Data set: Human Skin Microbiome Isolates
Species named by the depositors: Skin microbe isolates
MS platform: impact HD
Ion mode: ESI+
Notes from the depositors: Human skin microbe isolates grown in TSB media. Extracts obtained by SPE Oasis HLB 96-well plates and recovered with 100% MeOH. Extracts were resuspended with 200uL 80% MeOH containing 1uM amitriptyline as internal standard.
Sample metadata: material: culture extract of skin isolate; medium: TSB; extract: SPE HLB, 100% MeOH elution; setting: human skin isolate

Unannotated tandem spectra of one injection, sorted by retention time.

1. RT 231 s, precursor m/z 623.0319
289.931 = 71; 331.943 = 100; 333.941 = 38; 351.951 = 78; 353.946 = 48; 393.964 = 201; 395.960 = 37; 413.970 = 130; 415.967 = 105; 455.983 = 171; 457.979 = 61; 475.989 = 197; 477.984 = 374; 540.004 = 1000; 541.008 = 97; 558.015 = 285; 623.032 = 846

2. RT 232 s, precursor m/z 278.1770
84.048 = 56; 91.023 = 557; 103.024 = 61; 105.040 = 612; 115.026 = 180; 117.042 = 692; 118.046 = 65; 129.043 = 267; 141.045 = 127; 155.062 = 400; 156.065 = 51; 178.057 = 342; 179.064 = 382; 180.068 = 56; 190.057 = 67; 191.065 = 1000; 192.071 = 281; 193.081 = 130; 203.066 = 361; 204.074 = 362; 205.082 = 624; 206.087 = 83; 217.083 = 130; 218.091 = 715; 219.094 = 109; 233.116 = 737; 234.120 = 106; 278.177 = 348

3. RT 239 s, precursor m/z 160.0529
74.976 = 49; 83.981 = 48; 92.989 = 356; 98.944 = 50; 98.988 = 47; 112.000 = 145; 112.962 = 129; 115.027 = 203; 117.028 = 151; 120.027 = 76; 121.003 = 51; 130.039 = 1000; 130.975 = 52; 131.046 = 115; 132.054 = 338; 143.050 = 148; 158.039 = 47; 160.054 = 363

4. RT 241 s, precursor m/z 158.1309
74.976 = 167; 82.949 = 111; 83.982 = 301; 92.989 = 718; 102.062 = 96; 105.040 = 52; 112.001 = 163; 112.963 = 117; 115.026 = 212; 117.030 = 137; 121.006 = 92; 130.038 = 1000; 130.980 = 68; 131.043 = 70; 132.055 = 91; 143.048 = 65; 148.987 = 88; 158.132 = 93

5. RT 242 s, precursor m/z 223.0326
73.012 = 88; 98.944 = 127; 130.976 = 462; 148.992 = 93; 151.001 = 128; 167.000 = 92; 190.981 = 448; 191.982 = 113; 207.014 = 740; 208.013 = 137; 208.992 = 1000; 209.994 = 113; 210.998 = 109; 212.992 = 86

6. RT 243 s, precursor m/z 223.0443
73.012 = 56; 130.975 = 156; 136.983 = 43; 148.987 = 144; 150.999 = 56; 162.949 = 47; 164.960 = 77; 169.013 = 146; 190.980 = 660; 191.981 = 71; 192.982 = 47; 196.956 = 40; 207.013 = 649; 208.014 = 127; 208.993 = 1000; 209.993 = 98; 210.988 = 102; 214.970 = 56; 216.946 = 39

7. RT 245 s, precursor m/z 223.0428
111.999 = 49; 112.963 = 76; 130.975 = 243; 148.987 = 106; 151.003 = 92; 167.000 = 48; 169.012 = 131; 190.981 = 506; 191.981 = 56; 192.982 = 48; 207.014 = 569; 208.015 = 49; 208.992 = 1000; 209.990 = 80; 210.988 = 63

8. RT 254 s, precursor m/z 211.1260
70.030 = 535; 72.009 = 146; 86.065 = 278; 92.989 = 74; 96.049 = 52; 98.030 = 699; 98.945 = 59; 104.986 = 56; 111.999 = 100; 114.064 = 285; 122.059 = 67; 122.998 = 84; 124.085 = 55; 125.046 = 66; 130.975 = 59; 134.997 = 85; 138.102 = 895; 139.105 = 93; 153.042 = 110; 154.051 = 857; 155.053 = 115; 155.131 = 180; 160.990 = 52; 166.099 = 91; 166.998 = 52; 183.128 = 467; 194.102 = 83; 211.125 = 1000

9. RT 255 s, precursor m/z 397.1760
130.975 = 95; 148.986 = 135; 167.000 = 68; 229.060 = 52; 230.060 = 66; 247.065 = 54; 303.100 = 65; 395.216 = 121; 397.177 = 1000

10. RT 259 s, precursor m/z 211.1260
70.030 = 671; 72.010 = 134; 86.063 = 221; 92.989 = 61; 98.030 = 723; 98.944 = 70; 110.031 = 56; 111.997 = 61; 114.063 = 385; 121.007 = 46; 130.975 = 50; 138.103 = 574; 148.989 = 73; 150.043 = 64; 153.043 = 107; 154.051 = 916; 155.054 = 80; 155.131 = 162; 164.956 = 47; 166.100 = 51; 183.128 = 428; 194.101 = 81; 211.126 = 1000

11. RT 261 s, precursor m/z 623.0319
125.965 = 47; 287.935 = 38; 289.930 = 88; 290.915 = 46; 291.928 = 42; 329.948 = 40; 331.943 = 130; 333.939 = 49; 351.951 = 93; 353.947 = 54; 373.957 = 48; 393.963 = 216; 413.971 = 134; 415.966 = 148; 455.983 = 183; 457.978 = 68; 475.989 = 204; 477.985 = 402; 540.003 = 1000; 541.006 = 100; 558.015 = 293; 559.018 = 40; 623.031 = 868

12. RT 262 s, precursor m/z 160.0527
92.989 = 266; 111.998 = 69; 112.963 = 52; 115.026 = 189; 116.023 = 44; 117.028 = 74; 121.007 = 65; 130.039 = 1000; 131.044 = 105; 132.053 = 271; 142.041 = 75; 143.048 = 345; 160.053 = 305

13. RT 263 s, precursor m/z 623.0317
125.965 = 48; 269.923 = 56; 287.934 = 46; 289.931 = 86; 290.914 = 42; 291.927 = 45; 311.936 = 38; 329.948 = 50; 331.944 = 129; 333.939 = 43; 351.952 = 101; 353.946 = 52; 393.963 = 270; 395.961 = 43; 411.977 = 40; 413.971 = 156; 415.966 = 142; 455.982 = 211; 457.981 = 81; 475.989 = 255; 477.985 = 391; 478.984 = 43; 540.004 = 1000; 541.005 = 107; 558.015 = 346; 623.031 = 854

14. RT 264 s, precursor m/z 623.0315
269.922 = 43; 289.931 = 64; 290.915 = 58; 291.927 = 39; 329.948 = 42; 331.943 = 124; 351.951 = 93; 352.936 = 41; 353.946 = 50; 373.955 = 46; 393.963 = 253; 395.960 = 41; 413.970 = 135; 415.967 = 128; 455.982 = 197; 457.978 = 59; 475.990 = 200; 477.985 = 405; 540.003 = 1000; 541.006 = 80; 558.015 = 329; 623.031 = 881

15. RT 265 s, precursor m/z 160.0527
82.948 = 124; 92.989 = 218; 98.991 = 57; 103.023 = 88; 111.999 = 122; 112.962 = 130; 115.026 = 116; 117.030 = 144; 130.039 = 1000; 130.975 = 123; 131.043 = 75; 132.053 = 291; 142.040 = 82; 143.048 = 288; 144.034 = 55; 160.053 = 497

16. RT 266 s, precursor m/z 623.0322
125.964 = 40; 287.934 = 51; 289.931 = 80; 290.915 = 43; 291.927 = 46; 329.949 = 47; 331.943 = 127; 351.951 = 96; 353.945 = 45; 373.957 = 51; 393.963 = 250; 395.958 = 46; 413.970 = 154; 415.965 = 137; 455.982 = 204; 457.979 = 68; 475.990 = 229; 477.985 = 413; 540.004 = 1000; 541.006 = 105; 558.016 = 321; 623.031 = 857

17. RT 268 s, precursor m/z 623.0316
269.924 = 49; 289.931 = 76; 291.926 = 40; 331.944 = 102; 351.950 = 89; 353.948 = 52; 393.963 = 221; 413.971 = 142; 415.966 = 156; 455.983 = 210; 457.979 = 58; 475.990 = 222; 477.985 = 357; 540.004 = 1000; 541.005 = 106; 558.015 = 351; 623.032 = 911

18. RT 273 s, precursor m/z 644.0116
120.055 = 43; 437.190 = 1000; 438.190 = 160; 622.032 = 42; 644.013 = 368

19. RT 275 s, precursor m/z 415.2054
91.022 = 54; 103.023 = 21; 104.032 = 22; 105.040 = 21; 107.058 = 89; 119.058 = 1000; 120.062 = 140; 133.040 = 22; 135.054 = 172; 136.058 = 33

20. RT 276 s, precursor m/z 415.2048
91.022 = 95; 107.056 = 98; 119.058 = 1000; 120.061 = 117; 130.974 = 38; 133.040 = 37; 135.054 = 197; 148.989 = 23; 166.958 = 35; 223.030 = 40

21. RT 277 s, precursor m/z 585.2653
139.012 = 43; 148.988 = 56; 184.968 = 51; 365.031 = 40; 437.189 = 1000; 438.191 = 265; 439.192 = 59; 558.013 = 109

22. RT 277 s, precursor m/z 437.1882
129.075 = 34; 130.974 = 27; 148.989 = 26; 205.020 = 28; 303.110 = 52; 304.108 = 25; 397.176 = 123; 415.181 = 25; 437.188 = 1000

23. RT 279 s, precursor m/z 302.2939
88.044 = 50; 102.061 = 41; 106.056 = 53; 121.070 = 39; 130.974 = 44; 148.987 = 85; 284.281 = 168; 285.282 = 46; 302.294 = 1000

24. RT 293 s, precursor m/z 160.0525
83.979 = 53; 92.989 = 317; 103.026 = 67; 112.964 = 79; 115.025 = 135; 117.028 = 108; 120.027 = 75; 130.038 = 1000; 131.045 = 157; 132.054 = 294; 142.041 = 86; 143.049 = 151; 160.053 = 232

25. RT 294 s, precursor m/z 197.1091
70.030 = 425; 72.047 = 143; 98.029 = 379; 100.045 = 119; 124.085 = 458; 125.047 = 70; 126.016 = 100; 141.115 = 135; 152.084 = 86; 153.043 = 83; 153.118 = 62; 154.050 = 1000; 155.054 = 135; 169.074 = 50; 169.112 = 241; 179.098 = 55; 180.080 = 65; 197.108 = 441

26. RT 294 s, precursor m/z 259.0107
98.944 = 101; 100.960 = 122; 111.997 = 52; 112.963 = 145; 116.958 = 48; 130.975 = 968; 148.988 = 1000; 154.051 = 49; 155.035 = 49; 166.957 = 141; 167.000 = 316; 184.968 = 57; 223.031 = 72

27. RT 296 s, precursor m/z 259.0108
112.962 = 140; 130.975 = 1000; 131.981 = 73; 132.978 = 50; 136.048 = 51; 148.988 = 832; 166.958 = 135; 167.000 = 325; 183.037 = 53; 184.969 = 51

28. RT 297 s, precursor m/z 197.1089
70.031 = 474; 72.046 = 78; 92.990 = 54; 98.029 = 633; 100.046 = 181; 124.085 = 469; 125.042 = 90; 136.021 = 80; 136.992 = 64; 137.044 = 53; 141.115 = 117; 153.042 = 147; 154.050 = 1000; 155.055 = 100; 169.111 = 256; 197.108 = 392

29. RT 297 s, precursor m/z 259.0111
100.961 = 48; 112.963 = 99; 130.975 = 1000; 148.988 = 754; 166.957 = 142; 167.000 = 375; 186.967 = 55; 223.030 = 50

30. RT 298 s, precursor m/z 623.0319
125.965 = 46; 269.922 = 56; 287.934 = 52; 289.930 = 86; 290.915 = 41; 291.926 = 53; 309.941 = 38; 311.937 = 40; 329.949 = 46; 331.943 = 134; 333.939 = 40; 351.952 = 102; 353.948 = 47; 373.958 = 41; 393.964 = 245; 395.960 = 39; 413.970 = 163; 415.966 = 130; 455.982 = 222; 457.979 = 69; 475.989 = 227; 477.985 = 415; 478.985 = 41; 540.004 = 1000; 541.006 = 101; 558.014 = 290; 559.014 = 39; 623.031 = 833

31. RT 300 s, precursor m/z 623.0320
269.923 = 40; 287.935 = 41; 289.930 = 79; 290.914 = 47; 291.926 = 46; 331.943 = 107; 351.950 = 81; 353.946 = 52; 373.956 = 51; 393.964 = 231; 413.972 = 145; 415.966 = 129; 455.983 = 223; 457.978 = 57; 475.989 = 234; 477.985 = 397; 540.004 = 1000; 541.007 = 108; 558.015 = 315; 623.032 = 846

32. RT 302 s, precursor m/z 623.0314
269.922 = 42; 287.936 = 42; 289.931 = 71; 290.915 = 48; 329.949 = 48; 331.943 = 113; 333.941 = 38; 349.957 = 38; 351.951 = 86; 352.936 = 38; 353.947 = 51; 373.956 = 43; 393.963 = 245; 413.972 = 134; 415.965 = 147; 455.983 = 215; 457.977 = 77; 475.989 = 216; 477.985 = 390; 478.984 = 37; 540.004 = 1000; 541.005 = 97; 558.015 = 329; 623.031 = 844

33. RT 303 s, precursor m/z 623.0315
269.922 = 41; 287.936 = 37; 289.929 = 78; 290.915 = 52; 291.928 = 43; 311.935 = 45; 329.949 = 46; 331.944 = 127; 349.956 = 38; 351.951 = 99; 353.945 = 53; 373.956 = 48; 393.964 = 246; 395.960 = 45; 413.971 = 140; 415.966 = 132; 455.983 = 204; 457.980 = 68; 475.991 = 233; 477.985 = 392; 540.004 = 1000; 541.005 = 102; 558.016 = 311; 623.031 = 811

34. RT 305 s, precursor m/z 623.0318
125.965 = 43; 269.922 = 51; 274.918 = 39; 287.935 = 50; 289.931 = 86; 290.914 = 47; 291.925 = 40; 329.948 = 42; 331.943 = 131; 333.939 = 45; 351.952 = 82; 352.934 = 42; 353.948 = 42; 373.956 = 46; 393.963 = 221; 395.958 = 39; 413.970 = 159; 415.965 = 114; 455.982 = 208; 457.978 = 72; 475.988 = 243; 477.986 = 403; 478.982 = 39; 540.004 = 1000; 541.005 = 97; 558.015 = 319; 623.031 = 865

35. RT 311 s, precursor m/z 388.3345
70.031 = 36; 88.043 = 40; 95.054 = 23; 114.064 = 102; 130.974 = 70; 132.076 = 771; 133.079 = 47; 148.988 = 40; 150.088 = 33; 194.997 = 23; 283.250 = 1000; 284.254 = 190; 285.261 = 31; 388.336 = 113

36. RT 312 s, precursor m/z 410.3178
114.064 = 56; 130.976 = 76; 132.076 = 831; 133.078 = 102; 148.989 = 45; 410.316 = 1000

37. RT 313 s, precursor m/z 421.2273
98.944 = 71; 112.963 = 80; 130.975 = 1000; 146.957 = 523; 148.988 = 567; 167.000 = 195; 203.025 = 102; 205.020 = 153; 221.037 = 350; 269.926 = 102; 288.918 = 69; 321.134 = 670; 322.135 = 129; 349.959 = 77; 393.962 = 68; 419.178 = 313; 421.224 = 915

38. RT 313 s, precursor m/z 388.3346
85.066 = 39; 88.044 = 45; 114.063 = 134; 130.976 = 119; 132.076 = 953; 133.079 = 53; 148.988 = 64; 150.089 = 116; 167.001 = 44; 176.986 = 65; 283.251 = 1000; 284.256 = 197; 388.335 = 217

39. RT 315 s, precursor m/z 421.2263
98.944 = 115; 112.963 = 202; 118.974 = 97; 130.976 = 591; 146.957 = 558; 148.989 = 373; 167.000 = 228; 205.022 = 118; 221.039 = 423; 221.095 = 85; 223.030 = 98; 313.260 = 89; 321.133 = 687; 322.135 = 127; 393.958 = 98; 413.974 = 124; 419.179 = 148; 421.224 = 1000

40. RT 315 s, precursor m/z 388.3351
88.045 = 40; 114.063 = 61; 130.976 = 49; 132.075 = 690; 133.078 = 92; 148.988 = 78; 150.088 = 47; 166.995 = 50; 283.249 = 1000; 284.254 = 263; 285.252 = 28; 388.332 = 103

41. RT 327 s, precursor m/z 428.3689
83.052 = 46; 95.056 = 36; 121.072 = 36; 299.255 = 53; 309.267 = 1000; 310.271 = 282; 311.283 = 38; 324.313 = 75; 428.365 = 104

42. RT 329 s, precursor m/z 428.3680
84.047 = 61; 97.071 = 55; 148.989 = 44; 223.034 = 39; 309.268 = 1000; 310.270 = 170; 311.277 = 43; 327.280 = 92; 428.365 = 135

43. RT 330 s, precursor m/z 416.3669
283.250 = 106; 284.258 = 36; 297.267 = 1000; 298.269 = 294; 299.274 = 41; 416.366 = 60

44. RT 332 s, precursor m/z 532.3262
102.061 = 87; 222.026 = 29; 311.283 = 1000; 312.286 = 271; 313.289 = 41; 408.335 = 63; 409.338 = 33; 532.326 = 244

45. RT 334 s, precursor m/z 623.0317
125.964 = 44; 269.924 = 43; 287.936 = 47; 289.932 = 84; 290.914 = 43; 331.944 = 138; 333.940 = 47; 351.949 = 79; 353.947 = 49; 373.956 = 48; 393.964 = 257; 395.958 = 35; 411.975 = 39; 413.971 = 136; 415.966 = 130; 455.982 = 216; 457.979 = 73; 475.989 = 235; 477.986 = 364; 478.982 = 38; 540.004 = 1000; 541.008 = 97; 558.017 = 317; 623.031 = 789

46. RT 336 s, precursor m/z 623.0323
125.964 = 41; 269.925 = 53; 287.935 = 56; 289.932 = 72; 290.915 = 52; 291.925 = 45; 311.935 = 46; 331.944 = 121; 351.951 = 85; 353.948 = 48; 373.956 = 41; 393.964 = 235; 395.960 = 44; 413.972 = 150; 415.967 = 120; 455.984 = 178; 457.978 = 66; 475.989 = 219; 477.985 = 398; 540.004 = 1000; 541.008 = 94; 558.015 = 345; 623.032 = 804

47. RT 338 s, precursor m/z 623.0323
125.964 = 43; 269.924 = 38; 287.936 = 39; 289.930 = 68; 290.914 = 37; 291.926 = 45; 331.943 = 125; 333.939 = 45; 351.952 = 90; 353.947 = 51; 373.958 = 41; 393.964 = 230; 395.960 = 45; 413.971 = 138; 415.966 = 143; 455.982 = 199; 457.979 = 70; 475.990 = 237; 477.985 = 420; 478.984 = 37; 540.003 = 1000; 540.292 = 39; 541.007 = 99; 558.014 = 336; 623.031 = 874

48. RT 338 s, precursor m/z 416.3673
88.043 = 41; 114.063 = 89; 132.076 = 688; 133.079 = 78; 150.088 = 103; 283.249 = 67; 311.283 = 1000; 312.287 = 306; 313.292 = 30; 416.367 = 201

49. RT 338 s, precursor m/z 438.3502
114.063 = 48; 132.076 = 676; 133.079 = 52; 323.280 = 26; 395.161 = 28; 438.349 = 1000

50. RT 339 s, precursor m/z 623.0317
269.925 = 45; 287.936 = 42; 289.930 = 63; 290.915 = 43; 291.927 = 45; 311.936 = 42; 331.945 = 116; 333.940 = 37; 351.952 = 88; 353.948 = 54; 373.957 = 46; 393.964 = 208; 395.959 = 50; 413.970 = 145; 415.967 = 139; 455.983 = 186; 457.979 = 58; 475.990 = 237; 477.986 = 384; 540.004 = 1000; 541.007 = 110; 558.014 = 337; 623.031 = 787

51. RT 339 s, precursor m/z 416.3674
88.044 = 33; 114.063 = 127; 132.076 = 786; 133.080 = 53; 150.088 = 87; 283.253 = 21; 297.268 = 25; 311.283 = 1000; 312.286 = 288; 416.368 = 213
